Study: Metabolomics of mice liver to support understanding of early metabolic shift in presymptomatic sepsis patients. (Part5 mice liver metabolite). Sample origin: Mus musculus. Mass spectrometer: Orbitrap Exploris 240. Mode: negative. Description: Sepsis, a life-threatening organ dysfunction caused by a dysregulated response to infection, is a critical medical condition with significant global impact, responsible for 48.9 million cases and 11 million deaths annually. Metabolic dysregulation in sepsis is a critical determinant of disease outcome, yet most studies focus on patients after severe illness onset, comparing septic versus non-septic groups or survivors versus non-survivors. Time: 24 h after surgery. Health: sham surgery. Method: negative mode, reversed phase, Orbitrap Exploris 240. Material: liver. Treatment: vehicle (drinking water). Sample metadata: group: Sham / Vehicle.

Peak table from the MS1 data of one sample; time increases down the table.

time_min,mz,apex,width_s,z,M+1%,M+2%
8.80,410.299,2.2e5,3,-,-,-
8.80,456.304,2.2e5,3,-,-,-
8.80,403.953,2.0e5,5,-,-,-
8.80,609.251,1.9e5,5,-,-,-
8.80,703.166,1.9e5,4,-,-,-
8.80,624.215,1.8e5,5,-,-,-
8.80,565.239,1.6e5,4,-,-,-
8.80,110.976,1.4e5,4,-,-,-
8.80,496.285,1.3e5,3,-,-,-
8.80,390.907,1.3e5,7,1,40,-
8.80,469.264,1.1e5,5,-,-,-
8.80,598.239,1.1e5,3,-,-,-
8.80,737.497,1.0e5,3,-,-,-
8.80,615.194,9.7e4,5,-,-,-
8.80,687.194,9.6e4,4,-,-,-
8.80,793.136,9.4e4,5,-,-,-
8.80,611.156,9.4e4,3,-,-,-
8.80,203.074,8.9e4,3,-,-,-
8.80,509.236,8.9e4,3,-,-,-
8.80,570.210,8.7e4,5,-,-,-
8.80,557.198,8.3e4,3,-,-,-
8.80,569.306,7.6e4,3,-,-,-
8.80,669.161,7.3e4,3,-,-,-
8.80,945.521,7.1e4,3,-,-,-
8.80,551.198,6.9e4,3,-,-,-
8.80,574.145,6.1e4,3,-,-,-
8.80,745.226,6.0e4,3,-,-,-
8.80,655.166,5.9e4,4,-,-,-
8.80,574.226,5.3e4,3,-,-,-
8.80,553.877,5.2e4,6,-,-,-
8.80,293.179,5.0e4,8,-,-,-
8.80,349.903,4.9e4,25,-,-,-
8.80,248.922,4.7e4,6,-,-,-
8.80,189.940,4.2e4,10,-,-,-
8.80,147.942,3.9e4,32,-,-,-
8.80,152.978,3.8e4,10,-,-,-
8.80,388.890,3.6e4,11,-,-,-
8.80,617.194,3.4e4,3,-,-,-
8.81,913.588,2.2e5,3,1,39,-
8.81,725.148,2.0e5,5,1,29,33
8.81,560.183,1.9e5,4,-,-,-
8.81,501.202,1.7e5,3,-,-,-
8.81,715.200,1.4e5,4,-,-,-
8.81,647.206,1.4e5,5,-,-,-
8.81,620.223,1.3e5,4,-,-,-
8.81,761.198,1.1e5,5,-,-,-
8.81,494.228,1.1e5,3,-,-,-
8.81,647.133,1.1e5,5,-,-,-
8.81,935.512,8.4e4,3,1,57,-
8.81,495.267,7.8e4,3,-,-,-
8.81,677.238,7.3e4,5,-,-,-
8.81,572.147,7.0e4,3,-,-,-
8.81,705.169,6.3e4,3,-,-,-
8.81,442.166,5.5e4,4,-,-,-
8.81,186.934,4.9e4,6,-,-,-
8.81,159.887,4.7e4,7,-,-,-
8.81,629.220,4.4e4,4,-,-,-
8.81,131.944,3.9e4,6,-,-,-
8.81,305.870,3.6e4,30,-,-,-
8.83,455.187,1.1e5,5,-,-,-
8.83,203.087,1.1e5,6,-,-,-
8.83,683.256,6.8e4,5,-,-,-
8.83,649.131,5.8e4,4,-,-,-
8.83,593.274,5.4e4,3,-,-,-
8.83,537.251,4.8e4,4,-,-,-
8.83,695.138,3.9e4,4,-,-,-
8.83,103.976,3.3e4,5,-,-,-
8.84,569.206,1.6e5,3,-,-,-
8.84,300.920,8.7e4,11,-,-,-
8.84,573.218,5.1e4,5,-,-,-
8.84,404.954,4.3e4,7,-,-,-
8.85,446.162,1.7e5,3,-,-,-
8.85,436.132,1.7e5,3,-,-,-
8.85,394.152,1.3e5,3,-,-,-
8.85,377.162,1.2e5,3,-,-,-
8.85,445.149,9.8e4,3,-,-,-
8.85,393.250,8.7e4,3,-,-,-
8.85,472.109,6.3e4,3,-,-,-
8.85,297.925,4.8e4,10,-,-,-
8.86,219.951,1.2e5,11,-,-,-
8.86,171.947,5.9e4,24,-,-,-
8.86,121.905,4.8e4,3,-,-,-
8.86,83.931,4.5e4,7,-,-,-
8.86,346.864,4.1e4,5,-,-,-
8.86,285.940,4.1e4,5,-,-,-
8.86,384.873,4.0e4,9,-,-,-
8.86,426.829,3.3e4,11,-,-,-
8.87,102.934,7.2e4,4,-,-,-
8.88,126.874,4.1e4,37,-,-,-
8.88,133.903,3.5e4,12,-,-,-
8.88,117.000,3.4e4,22,-,-,-
8.89,541.825,4.0e4,5,-,-,-
8.90,216.870,3.5e4,11,-,-,-
8.91,223.901,1.0e5,7,-,-,-
8.91,556.720,4.7e4,14,-,-,-
8.91,624.755,3.8e4,17,-,-,-
8.91,342.854,3.8e4,24,-,-,-
8.91,233.890,3.5e4,5,-,-,-
8.91,530.792,3.3e4,9,-,-,-
8.92,158.939,5.1e4,20,-,-,-
8.92,673.742,3.7e4,24,-,-,-
8.92,178.904,3.6e4,10,-,-,-
8.92,165.844,3.6e4,11,-,-,-
8.92,285.853,3.3e4,9,-,-,-
8.94,544.998,8.2e4,3,-,-,-
8.94,530.025,6.9e4,3,-,-,-
8.94,357.922,3.5e4,14,-,-,-
8.94,271.874,3.3e4,6,-,-,-
8.95,457.099,1.3e5,6,-,-,-
8.95,396.146,9.7e4,7,-,-,-
8.95,661.062,7.9e4,6,-,-,-
8.95,672.780,3.8e4,12,-,-,-
8.95,130.984,3.3e4,9,-,-,-
8.96,447.144,1.2e5,5,-,-,-
8.96,151.884,7.2e4,47,-,-,-
8.96,210.867,6.1e4,27,-,-,-
8.96,515.131,5.3e4,5,-,-,-
8.96,339.807,5.2e4,49,-,-,-
8.96,308.864,4.3e4,32,-,-,-
8.96,496.790,3.9e4,22,-,-,-
8.96,251.938,3.9e4,11,-,-,-
8.96,463.890,3.5e4,9,-,-,-
8.96,136.984,3.5e4,17,-,-,-
8.97,525.087,7.5e4,5,-,-,-
8.97,593.074,6.3e4,7,-,-,-
8.97,318.798,4.2e4,10,-,-,-
8.97,489.825,4.1e4,13,-,-,-
8.97,218.952,3.6e4,5,-,-,-
8.97,348.839,3.5e4,8,-,-,-
8.97,739.004,3.4e4,4,-,-,-
8.98,102.934,8.4e4,11,-,-,-
8.98,171.886,3.8e4,11,-,-,-
8.98,146.884,3.3e4,5,-,-,-
8.98,157.863,3.3e4,6,-,-,-
8.99,123.902,2.2e5,23,-,-,-
8.99,223.901,9.5e4,5,-,-,-
8.99,222.901,4.8e4,11,-,-,-
8.99,266.896,4.3e4,92,-,-,-
8.99,188.888,4.0e4,16,-,-,-
8.99,231.871,3.7e4,29,-,-,-
9.00,223.951,3.5e4,14,-,-,-
9.01,293.179,5.0e4,14,-,-,-
9.01,576.862,4.6e4,6,-,-,-
9.02,462.878,8.0e4,12,-,-,-
9.03,744.784,3.5e4,21,-,-,-
9.04,400.069,7.7e4,4,-,-,-
9.04,489.175,6.4e4,3,-,-,-
9.04,214.880,4.3e4,23,-,-,-
9.06,418.130,1.6e5,3,-,-,-
9.06,398.072,1.2e5,3,-,-,-
9.06,223.901,1.2e5,6,-,-,-
9.06,219.951,8.1e4,5,-,-,-
9.06,421.188,8.1e4,3,-,-,-
9.06,431.107,6.9e4,3,-,-,-
9.06,421.079,6.8e4,3,-,-,-
9.06,410.098,5.7e4,3,-,-,-
9.06,438.178,4.4e4,3,-,-,-
9.06,492.167,4.3e4,4,-,-,-
9.06,256.921,3.6e4,11,-,-,-
9.06,248.922,3.4e4,10,-,-,-
9.06,330.899,3.4e4,5,-,-,-
9.07,508.086,4.9e4,3,-,-,-
9.07,444.166,4.6e4,3,-,-,-
9.07,199.887,4.6e4,44,-,-,-
9.07,288.937,3.6e4,19,-,-,-
9.08,459.139,2.2e5,4,1,32,-
9.08,514.148,1.4e5,4,-,-,-
9.08,482.138,1.2e5,5,-,-,-
9.08,417.208,7.6e4,3,-,-,-
9.08,738.023,6.7e4,3,-,-,-
9.08,455.188,6.1e4,8,-,-,-
9.08,434.137,6.0e4,3,-,-,-
9.08,593.099,5.9e4,3,-,-,-
9.08,402.867,5.2e4,6,-,-,-
9.08,383.221,5.1e4,4,-,-,-
9.08,508.135,4.2e4,3,-,-,-
9.08,130.984,4.1e4,101,-,-,-
9.09,550.125,7.1e4,3,-,-,-
9.09,480.140,5.2e4,5,-,-,-
9.09,87.925,4.6e4,24,-,-,-
9.09,104.929,4.6e4,99,-,-,-
9.09,270.971,4.3e4,104,-,-,-
9.09,490.169,4.3e4,3,-,-,-
9.09,289.895,4.2e4,32,-,-,-
9.09,152.978,3.7e4,10,-,-,-
9.09,463.151,3.6e4,3,-,-,-
9.09,306.908,3.6e4,11,-,-,-
9.10,147.947,5.0e4,32,-,-,-
9.10,147.942,3.3e4,9,-,-,-
9.11,619.767,4.3e4,34,-,-,-
9.11,654.806,3.6e4,18,-,-,-
9.12,102.933,6.7e4,3,-,-,-
9.12,594.838,3.6e4,20,-,-,-
9.12,474.193,3.5e4,9,-,-,-
9.13,443.332,1.9e5,3,1,23,-
9.13,223.901,1.1e5,6,-,-,-
9.13,532.220,9.4e4,3,-,-,-
9.13,542.249,8.6e4,3,-,-,-
9.13,522.193,6.7e4,4,-,-,-
9.14,414.851,3.5e4,22,-,-,-
9.15,452.923,4.3e4,33,-,-,-
9.15,398.887,4.0e4,18,-,-,-
9.15,256.867,3.9e4,22,-,-,-
9.15,343.893,3.5e4,21,-,-,-
9.16,557.202,1.0e5,4,-,-,-
9.16,567.157,5.5e4,3,-,-,-
9.16,250.884,5.4e4,96,-,-,-
9.16,198.932,4.6e4,32,-,-,-
9.16,464.803,4.4e4,33,-,-,-
9.16,518.832,3.5e4,11,-,-,-
9.16,214.926,3.5e4,35,-,-,-
9.18,489.214,1.7e5,4,1,25,-
9.18,506.205,1.2e5,4,-,-,-
9.18,305.870,4.3e4,161,-,-,-
9.18,703.132,4.1e4,3,-,-,-
9.18,407.879,3.9e4,12,-,-,-
9.18,292.883,3.8e4,3,-,-,-
9.18,690.750,3.4e4,11,-,-,-
9.18,251.938,3.3e4,5,-,-,-
9.19,294.880,4.7e4,51,-,-,-
9.19,771.119,4.6e4,3,-,-,-
9.19,318.872,3.8e4,11,-,-,-
9.19,84.991,3.4e4,22,-,-,-
9.19,274.960,3.4e4,4,-,-,-
9.20,223.901,1.1e5,7,-,-,-
9.20,164.836,6.4e4,26,-,-,-
9.20,507.876,3.9e4,18,-,-,-
9.20,319.889,3.3e4,14,-,-,-
9.21,416.150,5.0e4,5,-,-,-
9.21,678.797,4.1e4,14,-,-,-
9.21,186.934,3.5e4,16,-,-,-
9.21,184.890,3.3e4,9,-,-,-
9.22,178.904,4.3e4,24,-,-,-
9.22,238.858,3.5e4,32,-,-,-
9.22,324.908,3.3e4,41,-,-,-
9.23,219.951,9.7e4,11,-,-,-
9.23,576.862,3.8e4,15,-,-,-
9.24,417.850,3.6e4,18,-,-,-
9.25,520.162,8.4e4,5,-,-,-
9.25,431.107,7.8e4,4,-,-,-
9.25,701.961,4.0e4,3,-,-,-
9.25,325.907,3.5e4,38,-,-,-
9.25,707.996,3.4e4,3,-,-,-
9.26,421.079,1.8e5,4,-,-,-
9.26,709.991,1.7e5,4,1,40,-
9.26,373.204,1.7e5,4,-,-,-
9.26,418.130,1.2e5,3,-,-,-
9.26,480.103,1.1e5,4,-,-,-
9.26,699.962,1.0e5,3,-,-,-
9.26,510.133,8.1e4,5,-,-,-
9.26,423.075,7.3e4,3,-,-,-
9.26,564.060,6.1e4,4,-,-,-
9.26,402.066,5.8e4,3,-,-,-
9.26,490.132,4.9e4,3,-,-,-
9.26,461.179,4.5e4,4,-,-,-
9.26,136.984,3.9e4,25,-,-,-
9.26,486.117,3.7e4,3,-,-,-
9.26,288.936,3.7e4,11,-,-,-
9.26,418.846,3.3e4,4,-,-,-
9.27,470.074,6.2e4,4,-,-,-
9.27,183.856,6.1e4,5,-,-,-
9.27,754.740,5.9e4,51,-,-,-
9.27,472.072,5.0e4,3,-,-,-
9.27,189.940,4.9e4,7,-,-,-
9.27,447.092,4.4e4,4,-,-,-
9.27,165.894,4.4e4,7,-,-,-
9.27,463.890,4.3e4,16,-,-,-
9.27,174.926,3.9e4,31,-,-,-
9.29,158.939,5.0e4,14,-,-,-
9.29,496.790,4.6e4,14,-,-,-
9.29,257.919,4.4e4,88,-,-,-
9.30,384.874,4.5e4,16,-,-,-
9.30,793.691,3.3e4,18,-,-,-
9.31,250.145,8.0e4,4,-,-,-
9.31,305.861,4.1e4,32,-,-,-
9.31,355.850,3.5e4,27,-,-,-
9.32,223.902,1.1e5,6,-,-,-
9.32,102.934,7.4e4,5,-,-,-
9.32,362.941,5.0e4,15,-,-,-
9.32,371.292,4.7e4,3,-,-,-
9.32,598.779,4.0e4,5,-,-,-
9.32,309.857,4.0e4,53,-,-,-
9.32,474.192,3.9e4,9,-,-,-
9.32,221.842,3.7e4,28,-,-,-
9.32,672.781,3.5e4,4,-,-,-
9.32,302.874,3.4e4,21,-,-,-
9.32,538.826,3.3e4,12,-,-,-
9.33,327.906,3.7e4,37,-,-,-
9.34,426.829,3.9e4,20,-,-,-
9.34,318.798,3.7e4,24,-,-,-
9.35,384.935,5.9e4,124,-,-,-
9.35,617.768,3.7e4,20,-,-,-
9.36,474.781,4.3e4,115,-,-,-
9.36,224.909,4.2e4,41,-,-,-
9.36,744.784,3.3e4,3,-,-,-
9.36,100.953,3.3e4,9,-,-,-
9.37,794.085,4.3e4,9,-,-,-
9.38,176.949,4.2e4,15,-,-,-
9.38,126.905,3.6e4,6,-,-,-
9.41,361.167,9.9e4,3,-,-,-
9.41,378.157,5.9e4,4,-,-,-
9.41,494.192,5.2e4,13,-,-,-
9.41,505.172,4.5e4,12,-,-,-
9.41,262.858,3.4e4,24,-,-,-
9.42,410.162,1.0e5,7,-,-,-
9.42,159.887,3.8e4,30,-,-,-
9.43,482.166,1.5e5,9,1,28,61
9.43,461.159,1.3e5,7,1,23,-
9.43,539.102,1.0e5,6,-,-,-
9.43,471.115,8.8e4,8,-,-,-
9.43,675.078,8.0e4,7,-,-,-
9.43,529.146,4.7e4,6,-,-,-
9.43,357.922,3.4e4,15,-,-,-
9.44,492.195,1.3e5,8,1,30,-
9.44,223.901,1.2e5,14,-,-,-
9.44,219.951,1.2e5,18,-,-,-
9.44,338.874,8.5e4,3,-,-,-
9.44,502.224,6.7e4,10,-,-,-
9.44,241.914,6.5e4,5,-,-,-
9.44,527.808,6.0e4,7,-,-,-
9.44,607.090,5.6e4,7,-,-,-
9.44,292.883,5.1e4,10,-,-,-
9.44,515.201,4.4e4,9,-,-,-
9.44,132.923,4.3e4,17,-,-,-
9.44,174.926,3.7e4,6,-,-,-
9.44,177.952,3.5e4,68,-,-,-
9.44,455.142,3.4e4,6,-,-,-
9.44,561.865,3.4e4,10,-,-,-
9.45,102.934,8.6e4,12,-,-,-
9.45,666.060,6.3e4,3,-,-,-
9.45,350.858,4.5e4,10,-,-,-
9.45,203.074,4.3e4,10,-,-,-
9.45,182.902,4.3e4,47,-,-,-
9.45,141.936,4.3e4,11,-,-,-
9.45,342.854,4.2e4,17,-,-,-
9.45,407.879,4.2e4,7,-,-,-
9.45,309.174,3.9e4,20,-,-,-
9.45,463.890,3.8e4,6,-,-,-
9.45,131.944,3.6e4,39,-,-,-
9.46,147.935,3.7e4,20,-,-,-
9.47,278.890,4.6e4,69,-,-,-
9.47,308.864,3.9e4,10,-,-,-
9.48,573.332,2.3e5,4,1,42,-
9.48,219.951,1.0e5,9,-,-,-
9.48,170.833,3.3e4,5,-,-,-
9.49,611.717,4.6e4,21,-,-,-
9.53,617.358,1.2e5,4,1,47,-
9.53,188.888,4.3e4,37,-,-,-
9.53,678.796,3.4e4,12,-,-,-
9.53,102.957,3.4e4,5,-,-,-
9.54,206.855,5.2e4,84,-,-,-
9.54,231.871,4.5e4,42,-,-,-
9.54,744.785,3.3e4,5,-,-,-
9.56,556.720,4.3e4,31,-,-,-
9.57,661.385,8.6e4,4,-,-,-
9.57,256.868,4.4e4,99,-,-,-
9.58,452.923,5.0e4,53,-,-,-
9.58,306.908,3.7e4,7,-,-,-
9.58,157.863,3.7e4,24,-,-,-
9.58,290.890,3.5e4,16,-,-,-
9.59,212.921,5.3e4,7,-,-,-
9.59,186.934,3.8e4,34,-,-,-
9.59,285.853,3.7e4,15,-,-,-
9.60,212.911,1.1e5,3,-,-,-
9.60,223.901,9.8e4,6,-,-,-
9.60,241.914,6.3e4,8,-,-,-
9.60,171.947,5.4e4,48,-,-,-
9.60,358.841,4.5e4,51,-,-,-
9.60,83.931,4.3e4,28,-,-,-
9.60,527.808,4.0e4,6,-,-,-
9.60,251.915,3.4e4,7,-,-,-
9.60,385.163,3.3e4,5,-,-,-
9.61,705.410,6.2e4,3,-,-,-
9.61,289.895,5.8e4,32,-,-,-
9.61,228.897,3.4e4,16,-,-,-
9.62,124.891,3.9e4,18,-,-,-
9.62,579.815,3.7e4,15,-,-,-
9.62,365.884,3.5e4,9,-,-,-
9.62,597.791,3.3e4,7,-,-,-
9.64,222.950,9.6e4,43,-,-,-
9.64,749.437,4.6e4,3,-,-,-
9.64,355.850,4.0e4,12,-,-,-
9.64,451.808,3.7e4,35,-,-,-
9.64,517.780,3.7e4,11,-,-,-
9.64,256.921,3.5e4,11,-,-,-
9.64,178.904,3.4e4,13,-,-,-
9.65,102.934,8.1e4,5,-,-,-
9.66,212.921,4.1e4,14,-,-,-
9.66,141.936,3.4e4,7,-,-,-
9.67,738.767,5.2e4,208,-,-,-
9.68,223.901,1.0e5,7,-,-,-
9.68,156.895,4.4e4,18,-,-,-
9.68,673.742,4.0e4,16,-,-,-
9.68,216.870,3.7e4,15,-,-,-
9.68,464.164,3.5e4,11,-,-,-
9.69,372.901,3.9e4,4,-,-,-
9.70,327.832,5.1e4,7,-,-,-
9.71,327.906,4.3e4,23,-,-,-
9.71,530.793,3.9e4,9,-,-,-
9.71,576.862,3.8e4,38,-,-,-
